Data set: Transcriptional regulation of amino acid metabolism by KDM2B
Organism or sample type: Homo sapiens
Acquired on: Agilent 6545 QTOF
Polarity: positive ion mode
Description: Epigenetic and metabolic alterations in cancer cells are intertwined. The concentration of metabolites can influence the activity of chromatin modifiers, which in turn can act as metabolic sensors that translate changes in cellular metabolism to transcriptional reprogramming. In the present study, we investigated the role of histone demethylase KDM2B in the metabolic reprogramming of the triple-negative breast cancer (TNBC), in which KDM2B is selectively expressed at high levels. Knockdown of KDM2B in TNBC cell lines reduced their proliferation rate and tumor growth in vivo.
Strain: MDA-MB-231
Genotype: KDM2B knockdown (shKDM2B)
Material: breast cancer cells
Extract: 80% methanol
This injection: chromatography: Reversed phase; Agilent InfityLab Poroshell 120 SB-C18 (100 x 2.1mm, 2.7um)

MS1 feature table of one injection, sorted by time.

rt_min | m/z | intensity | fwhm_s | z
12.84 | 500.1836 | 1.9e5 | 5 | -
12.85 | 200.1638 | 4.5e5 | 6 | -
12.85 | 1125.8474 | 2.1e5 | 6 | -
12.87 | 398.8776 | 2.7e5 | 43 | -
12.87 | 1125.5971 | 2.2e5 | 4 | 2
12.87 | 111.0805 | 2.1e5 | 81 | -
12.87 | 414.2116 | 2.0e5 | 5 | -
12.87 | 121.1010 | 1.9e5 | 11 | -
12.87 | 190.0381 | 1.7e5 | 240 | -
12.88 | 331.2580 | 1.6e6 | 5 | 1
12.88 | 317.2794 | 1.2e6 | 5 | 1
12.88 | 163.1476 | 6.7e5 | 5 | 1
12.88 | 436.4325 | 6.3e5 | 260 | -
12.88 | 181.1582 | 6.1e5 | 5 | 1
12.88 | 330.1357 | 5.7e5 | 4 | 1
12.88 | 275.2322 | 4.0e5 | 5 | -
12.88 | 209.1529 | 3.1e5 | 6 | -
12.88 | 124.1118 | 2.9e5 | 5 | -
12.88 | 173.1321 | 2.8e5 | 4 | -
12.88 | 314.1629 | 2.7e5 | 3 | -
12.88 | 138.1275 | 2.5e5 | 3 | -
12.88 | 303.2636 | 2.4e5 | 6 | -
12.88 | 339.1356 | 2.3e5 | 4 | -
12.88 | 282.1461 | 2.1e5 | 3 | -
12.88 | 328.1421 | 2.0e5 | 4 | -
12.88 | 298.1087 | 2.0e5 | 3 | -
12.88 | 343.2948 | 2.0e5 | 3 | -
12.88 | 361.1531 | 1.6e5 | 5 | -
12.88 | 509.3552 | 1.6e5 | 3 | -
12.89 | 287.2324 | 1.6e6 | 5 | -
12.89 | 105.0718 | 7.0e5 | 88 | -
12.89 | 95.0857 | 4.6e5 | 9 | -
12.89 | 169.1220 | 2.7e5 | 7 | -
12.89 | 107.0855 | 1.8e5 | 8 | -
12.89 | 166.0860 | 1.8e5 | 65 | -
12.89 | 208.1688 | 1.7e5 | 5 | -
12.89 | 255.1581 | 1.7e5 | 15 | -
12.90 | 205.1216 | 2.0e5 | 6 | -
12.91 | 232.1900 | 3.5e5 | 17 | -
12.91 | 89.1158 | 2.1e5 | 22 | -
